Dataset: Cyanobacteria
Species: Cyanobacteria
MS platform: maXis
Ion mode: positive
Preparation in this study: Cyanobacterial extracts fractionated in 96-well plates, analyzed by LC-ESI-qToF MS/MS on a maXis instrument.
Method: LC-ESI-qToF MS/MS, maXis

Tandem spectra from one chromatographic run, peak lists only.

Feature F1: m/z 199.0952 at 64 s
peak_mz|INTENSITY
199.094|100
158.956|13
156.966|10
158.001|10
174.968|7
159.964|6
122.056|6
197.116|6
149.115|5
134.952|5
128.966|5
178.939|5
140.957|4
158.991|4
169.089|4
176.964|4
184.174|4
179.131|4

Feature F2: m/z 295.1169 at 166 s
peak_mz|INTENSITY
219.098|100
295.114|25
160.132|22
293.094|14
293.132|14
197.124|14
121.065|11
123.046|11
131.086|11
232.057|10
190.052|10
131.011|10
184.066|10
219.067|10
175.112|10
207.092|10
247.135|10
265.100|10

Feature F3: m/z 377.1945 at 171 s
peak_mz|INTENSITY
377.191|100
264.132|36
163.106|11
263.122|9
375.173|9
179.101|9
247.129|7
225.117|7
241.087|7
305.095|7
300.270|7
185.113|6
343.125|6
303.148|6
319.181|6
343.188|6
375.260|6
360.187|6

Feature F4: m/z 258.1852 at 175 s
peak_mz|INTENSITY
258.183|100
240.173|56
242.189|19
241.173|18
109.099|8
118.063|7
183.136|7
239.131|7
132.082|6
179.098|6
256.170|6
149.095|5
207.102|5
256.263|5
198.128|5
176.073|5
243.189|5
179.969|4

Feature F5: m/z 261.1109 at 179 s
peak_mz|INTENSITY
261.110|100
183.135|69
241.143|19
259.129|12
119.085|11
163.109|10
245.150|10
149.103|10
233.113|10
209.118|10
121.098|9
194.080|9
207.101|9
185.111|9
184.137|9
259.093|9
225.111|8
191.108|8

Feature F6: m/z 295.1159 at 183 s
peak_mz|INTENSITY
295.114|100
211.132|17
235.091|10
293.131|8
160.130|7
169.119|7
196.100|6
293.235|5
142.122|5
155.068|5
107.084|5
145.101|4
275.192|4
253.143|3
259.171|3
123.082|3
157.099|3
201.129|3

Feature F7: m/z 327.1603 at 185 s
peak_mz|INTENSITY
327.157|100
295.149|26
325.155|19
289.175|17
325.198|15
285.279|10
107.085|9
187.152|9
109.060|9
189.082|9
307.198|8
215.131|8
271.166|7
134.104|7
242.086|7
155.109|6
227.115|6
269.049|6

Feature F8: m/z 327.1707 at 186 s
peak_mz|INTENSITY
327.170|100
295.149|50
289.177|31
325.162|23
189.124|17
296.157|12
290.178|10
137.094|9
249.142|9
105.071|9
155.064|9
291.194|8
233.153|8
171.101|8
119.082|8
307.292|8
310.233|8
147.113|7

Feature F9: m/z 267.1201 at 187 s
peak_mz|INTENSITY
267.119|100
265.102|34
123.115|13
265.140|13
197.112|10
207.137|10
145.101|7
107.084|7
165.124|7
137.097|7
109.103|6
187.141|6
167.106|5
265.173|5
127.079|5
226.122|5
247.131|5
248.743|5

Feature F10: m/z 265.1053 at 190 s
peak_mz|INTENSITY
265.102|100
197.115|37
219.094|18
263.161|16
171.117|13
176.025|12
197.147|12
137.096|11
263.128|10
241.006|10
211.854|9
193.079|9
191.101|8
140.006|8
133.039|8
171.067|8
202.164|8
220.111|8

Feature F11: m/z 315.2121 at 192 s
peak_mz|INTENSITY
315.212|100
313.173|39
199.144|9
237.109|9
242.040|9
107.088|8
189.128|8
171.117|8
143.084|7
149.059|7
268.126|7
308.147|7
105.067|7
185.126|7
219.193|7
187.144|7
235.098|7
225.093|6

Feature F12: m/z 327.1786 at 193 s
peak_mz|INTENSITY
327.174|100
295.150|34
325.159|24
289.183|17
291.191|14
296.159|13
251.126|12
293.209|12
247.129|12
250.119|11
207.069|10
267.169|10
165.104|10
285.285|10
123.042|9
286.278|9
269.154|9
235.139|9

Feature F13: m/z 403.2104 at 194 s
peak_mz|INTENSITY
403.206|100
401.192|51
401.226|18
365.153|11
109.102|11
163.113|9
192.041|9
302.108|9
165.028|9
268.113|9
133.056|9
350.195|9
131.086|8
235.095|8
243.084|8
348.157|8
93.069|8
168.087|8

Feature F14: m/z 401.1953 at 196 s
peak_mz|INTENSITY
401.191|100
399.182|14
385.238|10
306.141|9
197.094|9
199.113|9
324.930|9
235.189|9
257.137|8
117.069|8
163.110|8
277.124|8
211.072|8
223.133|8
199.066|7
227.141|7
253.127|7
263.124|7

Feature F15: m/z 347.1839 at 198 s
peak_mz|INTENSITY
347.181|100
345.161|19
227.140|8
287.162|8
288.164|7
345.202|7
253.158|7
273.150|6
327.160|6
145.103|6
227.103|6
109.100|6
223.124|5
259.126|5
207.098|5
305.136|5
285.184|5
133.099|5

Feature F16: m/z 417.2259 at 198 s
peak_mz|INTENSITY
417.223|100
289.135|49
303.150|38
415.203|16
415.169|13
175.078|12
359.187|11
415.246|11
284.078|10
371.205|10
243.105|10
358.199|10
397.239|10
307.152|10
335.111|10
164.121|10
414.198|10
265.157|9

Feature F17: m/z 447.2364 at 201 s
peak_mz|INTENSITY
447.234|100
445.220|25
445.177|23
413.177|20
295.112|18
296.116|15
387.219|12
294.102|12
390.160|12
359.216|11
444.242|11
301.171|10
444.196|10
125.092|10
217.117|10
181.120|10
405.198|9
398.164|9

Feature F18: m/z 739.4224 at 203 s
peak_mz|INTENSITY
381.203|100
382.203|24
739.420|11
189.086|11
189.016|9
328.222|8
197.091|8
412.198|8
289.139|8
432.125|8
175.070|8
381.274|8
107.082|7
385.202|7
403.242|7
182.106|7
223.071|7
225.162|7

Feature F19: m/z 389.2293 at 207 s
peak_mz|INTENSITY
389.228|100
231.101|36
191.064|24
285.140|22
343.161|18
387.202|17
233.140|16
227.102|16
355.187|16
149.052|15
221.077|15
330.177|15
177.054|15
286.145|15
151.108|14
249.101|13
297.171|13
149.022|13

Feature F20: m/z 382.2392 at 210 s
peak_mz|INTENSITY
382.234|100
318.239|7
249.085|7
380.210|7
147.124|6
251.194|6
186.143|6
245.133|6
355.166|6
117.067|6
251.117|6
145.063|5
157.064|5
217.127|5
260.203|5
338.187|5
176.107|5
241.068|5

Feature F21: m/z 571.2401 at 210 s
peak_mz|INTENSITY
571.240|100
569.307|31
251.084|16
154.041|13
346.191|12
333.162|11
411.298|11
135.040|11
193.080|11
267.149|11
358.147|11
392.072|11
208.159|11
95.048|11
555.323|11
245.090|10
381.141|10
213.066|10

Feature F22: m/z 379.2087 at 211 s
peak_mz|INTENSITY
377.192|100
379.213|84
318.237|73
143.085|33
319.185|32
81.932|32
171.117|29
216.104|29
360.157|29
123.079|28
345.192|28
165.058|28
138.056|27
231.169|27
353.132|27
195.015|26
303.154|26
359.161|26

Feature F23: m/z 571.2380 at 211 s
peak_mz|INTENSITY
571.237|100
569.318|39
568.283|15
381.172|13
286.156|13
155.080|13
569.263|13
149.062|12
467.196|12
183.158|12
243.147|12
213.073|11
214.035|11
345.189|11
439.180|11
439.100|11
227.102|11
295.105|11

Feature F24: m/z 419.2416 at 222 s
peak_mz|INTENSITY
419.238|100
401.235|18
251.119|16
417.226|15
174.100|14
339.121|11
250.107|10
109.101|10
243.103|10
376.208|10
259.069|9
233.253|9
190.129|9
217.109|9
245.149|9
319.202|9
341.681|9
351.119|9

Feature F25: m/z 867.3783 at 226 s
peak_mz|INTENSITY
453.165|100
454.165|31
437.191|20
456.171|7
455.167|6
438.196|5
439.201|4
457.174|3
345.147|3

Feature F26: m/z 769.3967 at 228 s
peak_mz|INTENSITY
437.191|100
438.194|39
355.184|19
356.191|9
439.190|7
765.393|6
453.169|5
435.233|4
325.206|4
177.059|4
237.138|4
222.114|4
290.209|4
223.106|4
441.492|3
137.089|3
297.145|3
487.215|3

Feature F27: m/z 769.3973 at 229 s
peak_mz|INTENSITY
437.192|100
438.195|25
355.188|21
356.187|4

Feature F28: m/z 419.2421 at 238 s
peak_mz|INTENSITY
419.239|100
417.261|16
246.160|10
417.232|9
349.194|8
239.121|7
163.072|7
372.154|6
217.082|6
356.156|6
417.245|6
330.143|6
135.003|5
323.209|5
380.653|5
383.216|5
174.022|5
199.032|5

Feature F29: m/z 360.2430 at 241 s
peak_mz|INTENSITY
360.239|100
358.000|29
131.091|28
128.055|27
233.189|27
214.099|26
225.040|26
299.054|24
156.096|24
301.227|24
199.071|23
223.088|23
135.116|23
184.082|22
276.175|22
196.937|22
279.192|22
134.100|21

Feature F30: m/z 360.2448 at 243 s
peak_mz|INTENSITY
360.241|100
301.182|40
328.662|32
151.073|30
201.138|25
296.085|24
131.088|23
134.998|21
273.185|21
183.133|20
190.074|19
209.030|19
119.082|19
204.096|19
239.058|19
325.210|19
149.094|19
143.081|18

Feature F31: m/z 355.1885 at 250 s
peak_mz|INTENSITY
355.186|100
261.224|7
353.297|7
353.250|7
220.929|6
297.149|6
295.158|5
280.176|5
145.101|5
279.178|5
199.144|5
121.097|5
250.116|4
336.290|4
153.086|4
221.123|4
305.202|4
144.087|4

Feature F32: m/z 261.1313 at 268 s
peak_mz|INTENSITY
261.128|100
259.283|17
177.916|11
102.932|10
204.192|10
159.074|9
105.069|9
229.128|9
239.110|9
180.950|8
219.100|8
252.075|8
171.075|8
202.951|8
224.103|7
233.161|7
185.018|7
181.110|7

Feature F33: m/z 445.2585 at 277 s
peak_mz|INTENSITY
445.254|100
385.230|10
371.252|2
386.240|2
443.228|2
388.055|2
372.254|2
321.153|2
364.807|2
350.351|2
366.775|2
193.099|2
245.034|2
247.120|2
243.995|2
341.236|2
386.320|2
257.147|1

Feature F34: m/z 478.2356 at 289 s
peak_mz|INTENSITY
478.231|100
476.221|2
476.328|2
155.008|2
388.831|2
390.170|1
401.244|1
476.360|1
325.178|1
350.985|1
143.051|1
247.029|1
307.714|1
109.062|1
220.938|1
256.254|1
446.204|1
423.201|1

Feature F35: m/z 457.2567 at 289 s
peak_mz|INTENSITY
424.222|100
426.218|28
218.056|24
457.250|23
200.043|21
425.223|16
161.131|15
201.028|12
220.052|12
164.067|11
232.153|10
371.190|10
129.073|9
182.037|9
370.216|9
230.084|8
406.213|8
225.114|8

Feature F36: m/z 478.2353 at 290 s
peak_mz|INTENSITY
478.233|100

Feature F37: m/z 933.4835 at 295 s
peak_mz|INTENSITY
478.232|100
480.230|33
479.234|30
481.232|9

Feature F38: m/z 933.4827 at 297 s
peak_mz|INTENSITY
478.233|100
480.229|40
479.233|31
481.231|8

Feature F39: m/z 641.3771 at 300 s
peak_mz|INTENSITY
333.203|100
315.191|32
207.096|31
287.160|14
288.158|12
334.204|12
316.198|11
349.169|10
331.158|9
292.129|9
173.143|8
208.095|7
247.125|7
259.053|7
245.159|7
221.086|7
350.180|7
324.006|6

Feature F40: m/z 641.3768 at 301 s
peak_mz|INTENSITY
333.203|100
207.097|37
247.126|27
334.206|23
331.159|20
206.125|17
315.191|17
287.165|14
208.101|10
223.133|7
195.100|7
235.096|6
291.205|6
299.169|6
348.168|6
333.253|5
219.097|5
309.134|5

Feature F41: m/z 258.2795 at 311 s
peak_mz|INTENSITY
258.277|100
207.169|9
256.259|8
189.054|6
169.099|6
195.117|5
215.081|5
218.930|5
127.005|5
237.098|5
159.118|5
174.915|5
214.918|5
226.109|5
125.041|5
147.114|5
106.069|4
151.098|4

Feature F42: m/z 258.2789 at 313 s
peak_mz|INTENSITY
258.276|100
219.102|10
123.114|7
256.258|7
215.791|6
74.943|6
179.131|6
141.091|6
228.113|6
156.030|5
106.003|5
171.075|5
104.938|5
192.035|5
239.143|5
256.317|5
135.039|5
151.112|5

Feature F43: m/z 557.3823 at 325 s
peak_mz|INTENSITY
301.174|100
302.174|20
291.197|15
279.198|14
299.199|12
555.364|12
378.051|10
277.215|9
555.297|9
365.271|9
477.773|8
493.558|8
448.327|7
295.161|7
150.094|7
171.218|7
362.143|7
399.218|7

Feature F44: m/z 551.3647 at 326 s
peak_mz|INTENSITY
551.360|100
295.157|67
279.191|53
263.130|40
281.139|34
296.160|32
313.168|30
264.132|13
293.206|11
251.122|10
280.195|10
331.171|9
293.106|7
416.311|7
496.136|7
269.143|7
173.080|6
314.166|6

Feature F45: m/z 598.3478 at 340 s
peak_mz|INTENSITY
598.344|100
595.248|84
596.249|35
432.253|18
415.166|13
504.263|13
233.131|13
392.214|12
595.314|12
557.742|12
158.961|12
558.753|12
538.914|11
138.030|11
451.265|11
595.375|11
312.059|11
528.925|10

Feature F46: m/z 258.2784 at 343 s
peak_mz|INTENSITY
258.278|100
256.301|66
256.260|18
149.133|11
118.924|10
241.072|9
255.261|9
96.087|9
219.099|9
192.889|8
225.790|8
121.097|8
182.033|8
229.056|8
240.269|8
109.097|8
176.179|8
106.075|7

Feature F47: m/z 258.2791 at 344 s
peak_mz|INTENSITY
258.278|100
256.299|45
139.118|8
180.981|8
180.955|7
186.024|7
228.126|7
256.270|7
229.068|7
242.065|7
174.114|7
111.115|7
211.203|7
177.107|7
133.103|6
169.100|6
173.133|6
101.058|6

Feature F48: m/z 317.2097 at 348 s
peak_mz|INTENSITY
317.206|100
315.223|31
315.193|14
315.111|10
141.021|9
163.146|9
301.230|9
197.124|8
271.966|8
282.715|7
183.095|7
220.143|7
240.988|7
259.123|7
127.061|7
197.183|7
218.072|7
259.207|7

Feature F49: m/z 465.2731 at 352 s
peak_mz|INTENSITY
465.269|100
128.953|6
319.710|6
358.173|6
247.135|6
283.175|5
462.321|5
389.899|5
463.772|5
249.148|5
388.698|5
319.756|5
380.210|5
463.280|5
415.190|5
187.144|5
324.977|5
422.178|5

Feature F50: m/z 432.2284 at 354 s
peak_mz|INTENSITY
432.224|100
429.322|13
415.258|7
211.136|6
371.186|6
430.218|6
294.952|6
305.138|6
397.065|6
186.037|6
274.882|6
226.212|6
254.047|6
328.853|5
366.180|5
214.041|5
362.969|5
376.014|5

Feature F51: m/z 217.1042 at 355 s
peak_mz|INTENSITY
217.104|100
185.099|10
160.985|9
171.080|9
138.054|8
187.081|8
157.067|8
179.089|8
130.070|8
188.098|8
191.118|7
144.074|7
159.931|7
176.951|7
128.942|7
130.979|7
135.114|6
176.012|6

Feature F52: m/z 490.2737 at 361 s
peak_mz|INTENSITY
490.269|100
488.297|9
288.920|8
487.325|7
488.331|7
324.142|7
154.083|6
442.194|6
381.146|5
413.250|5
210.914|5
341.225|5
413.157|5
127.035|5
239.230|5
363.114|5
392.009|5
440.728|5

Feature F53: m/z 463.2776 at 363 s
peak_mz|INTENSITY
463.275|100
278.205|75
460.913|32
279.212|30
209.012|16
257.945|13
408.715|10
372.112|10
303.044|10
396.836|10
429.337|9
207.015|9
197.100|9
232.124|8
227.195|8
134.968|8
190.093|8
461.284|8

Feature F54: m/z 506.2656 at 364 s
peak_mz|INTENSITY
506.262|100
504.240|5
192.104|4
447.152|3
489.683|3
404.240|3
441.656|3
164.078|3
385.233|3
273.185|3
123.068|3
203.068|3
349.242|3
421.173|3
503.274|3
121.102|3
465.201|3
330.237|2

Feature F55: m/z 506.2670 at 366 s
peak_mz|INTENSITY
506.263|100
192.100|2
504.235|2
261.184|2
503.799|2
334.279|1
210.110|1
187.117|1
448.808|1
110.882|1
438.483|1
406.709|1
220.182|1
347.170|1
201.957|1
109.029|1
407.862|1
480.483|1

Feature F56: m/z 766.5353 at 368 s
peak_mz|INTENSITY
766.524|100
763.409|45
548.866|41
649.348|40
396.213|36
615.668|36
163.070|35
742.542|35
362.928|35
444.870|35
91.043|34
445.235|34
631.063|34
203.099|33
674.381|33
311.149|33
719.036|33
226.955|32

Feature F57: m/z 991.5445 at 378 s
peak_mz|INTENSITY
506.263|100
508.260|33
507.267|25
509.260|14

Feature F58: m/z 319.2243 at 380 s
peak_mz|INTENSITY
319.221|100
317.200|15
303.229|11
248.931|10
107.084|9
231.169|9
275.248|9
286.108|9
110.066|8
158.116|8
189.164|8
317.229|8
271.119|8
287.844|7
137.059|7
165.091|7
188.119|7
261.174|7

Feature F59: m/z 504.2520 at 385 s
peak_mz|INTENSITY
504.249|100
444.227|1
485.342|1
502.375|1

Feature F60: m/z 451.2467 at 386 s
peak_mz|INTENSITY
448.239|100
449.246|51
451.251|4

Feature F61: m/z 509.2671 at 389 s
peak_mz|INTENSITY
506.256|100
507.261|67
507.327|38
509.263|16
136.084|8
171.078|5
178.059|4
375.216|4
441.765|4
447.249|4
356.927|3
385.221|3
165.010|3
166.008|3
232.044|3
384.132|3
405.798|3
175.042|3

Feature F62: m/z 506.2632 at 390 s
peak_mz|INTENSITY
506.260|100
504.246|54
136.085|6
433.231|3
228.102|3
217.091|3
449.218|3
503.317|3
229.095|3
443.247|2
200.064|2
449.787|2
356.195|2
400.042|2
417.290|2
464.022|2
156.950|2
312.094|2

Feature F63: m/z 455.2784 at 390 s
peak_mz|INTENSITY
455.276|100
392.237|11
203.028|10
311.048|7
378.296|7
315.170|7
322.196|7
421.264|7
441.328|7
453.294|6
262.905|6
355.129|6
179.115|6
117.065|6
392.116|6
289.096|5
373.784|5
453.329|5

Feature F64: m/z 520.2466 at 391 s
peak_mz|INTENSITY
520.243|100
432.224|1
518.325|1
517.376|1
476.152|1
518.229|1
489.169|1
500.256|1
278.211|1
282.053|1
464.213|1
498.026|1
394.879|1
234.114|1
265.036|1
429.106|1
435.035|1
241.164|1

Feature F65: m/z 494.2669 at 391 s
peak_mz|INTENSITY
494.264|100
466.234|17
406.204|4
224.044|4
412.037|4
138.094|4
139.106|3
437.225|3
143.083|3
424.890|3
464.279|3
225.157|3
294.946|3
183.029|3
465.253|3
370.239|3
453.111|3
487.920|3

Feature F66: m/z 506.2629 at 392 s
peak_mz|INTENSITY
504.246|100
177.111|14
446.227|13
504.317|12
480.815|12
148.080|12
355.692|11
469.776|11
470.294|11
192.100|10
444.900|10
330.845|10
136.110|10
249.048|10
196.120|10
453.013|10
200.098|9
233.119|9

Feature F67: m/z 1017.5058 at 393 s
peak_mz|INTENSITY
520.242|100
522.240|27
521.245|26
523.242|7

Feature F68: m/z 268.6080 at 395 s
peak_mz|INTENSITY
165.004|100
262.143|95
223.081|85
257.112|76
248.104|75
119.052|71
249.179|71
240.108|65
201.090|61
168.983|60
163.103|57
167.100|57
209.113|57
162.115|56
232.096|56
243.041|56
249.091|54
226.092|52

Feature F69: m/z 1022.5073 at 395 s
peak_mz|INTENSITY
520.243|100
522.241|83
521.246|49
523.243|22
524.246|4

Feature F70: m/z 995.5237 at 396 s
peak_mz|INTENSITY
498.260|100
466.236|44
499.265|38
500.263|38
467.234|26
468.229|25
260.068|18
183.021|17
262.067|15
469.233|11
200.045|10
520.237|8
164.072|8
155.024|8
501.258|8
224.196|8
370.243|7
502.251|7

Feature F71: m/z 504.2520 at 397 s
peak_mz|INTENSITY
504.247|100
469.234|51
470.238|32
147.042|18
502.265|14
263.067|13
157.017|12
185.018|12
381.214|12
186.019|11
146.056|10
468.231|10
164.068|9
427.191|9
317.142|9
502.375|9
148.046|9
159.033|8

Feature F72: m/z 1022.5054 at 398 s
peak_mz|INTENSITY
520.242|100
522.241|78
521.246|51
523.242|31
524.246|11
520.345|3

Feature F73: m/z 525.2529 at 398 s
peak_mz|INTENSITY
522.240|100
523.243|59
466.233|5
147.040|4
278.203|3

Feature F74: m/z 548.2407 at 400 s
peak_mz|INTENSITY
548.238|100
488.217|19
489.215|11
491.135|10
144.075|10
412.147|10
173.094|10
508.986|10
510.037|10
175.124|9
290.872|9
471.871|9
529.374|9
441.309|9
450.070|9
525.271|9
375.263|9
490.121|9
